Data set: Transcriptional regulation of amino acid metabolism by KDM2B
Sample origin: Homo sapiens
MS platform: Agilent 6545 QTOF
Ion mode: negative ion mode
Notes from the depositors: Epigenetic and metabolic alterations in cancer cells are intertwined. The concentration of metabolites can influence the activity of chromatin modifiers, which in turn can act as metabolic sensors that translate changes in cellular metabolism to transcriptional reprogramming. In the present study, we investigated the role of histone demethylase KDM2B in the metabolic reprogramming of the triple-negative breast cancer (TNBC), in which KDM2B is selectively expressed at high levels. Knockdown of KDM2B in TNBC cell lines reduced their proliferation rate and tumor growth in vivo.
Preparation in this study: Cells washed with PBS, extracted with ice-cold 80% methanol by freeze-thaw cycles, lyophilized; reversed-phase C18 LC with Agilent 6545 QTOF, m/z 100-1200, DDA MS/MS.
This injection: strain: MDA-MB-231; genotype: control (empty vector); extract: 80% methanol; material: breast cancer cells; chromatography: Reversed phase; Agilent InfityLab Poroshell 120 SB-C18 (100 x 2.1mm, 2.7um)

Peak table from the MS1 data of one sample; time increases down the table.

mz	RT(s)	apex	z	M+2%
330.0487	925	5.0e4	-	-
589.0112	925	3.8e4	-	-
435.0081	926	4.2e4	-	-
548.9985	926	3.9e4	-	-
252.9673	926	4.1e4	-	-
661.0320	928	4.0e4	-	-
751.0190	928	4.0e4	-	-
448.3073	928	1.4e5	1	-
613.0309	928	4.6e4	-	-
577.0121	928	3.9e4	-	-
267.1600	929	1.0e5	-	-
287.2232	929	6.5e4	-	-
498.2907	929	5.2e4	1	-
595.0221	930	3.8e4	-	-
441.0982	931	2.4e5	1	-
305.1870	931	1.6e5	1	-
262.1818	931	5.3e4	-	-
571.0210	931	4.1e4	-	-
221.9467	931	4.0e4	-	-
451.0383	932	3.8e4	-	-
453.2868	932	2.3e5	1	-
407.2811	932	1.0e5	1	-
341.1791	933	2.3e5	1	-
453.0990	933	1.1e5	1	-
361.1081	933	4.7e4	-	-
111.0187	933	3.6e4	-	-
255.2330	934	9.0e4	-	-
215.1648	934	6.7e4	-	-
431.0154	934	4.8e4	-	-
256.1919	934	4.3e4	-	-
241.1810	935	4.4e4	-	-
547.0207	935	3.6e4	-	-
811.0574	937	3.9e4	-	-
160.9754	937	4.8e4	-	-
409.0941	938	7.7e4	1	-
343.2130	938	4.1e4	-	-
579.0082	938	3.9e4	-	-
499.0020	938	3.7e4	-	-
497.0244	939	4.4e4	-	-
451.0390	939	4.3e4	-	-
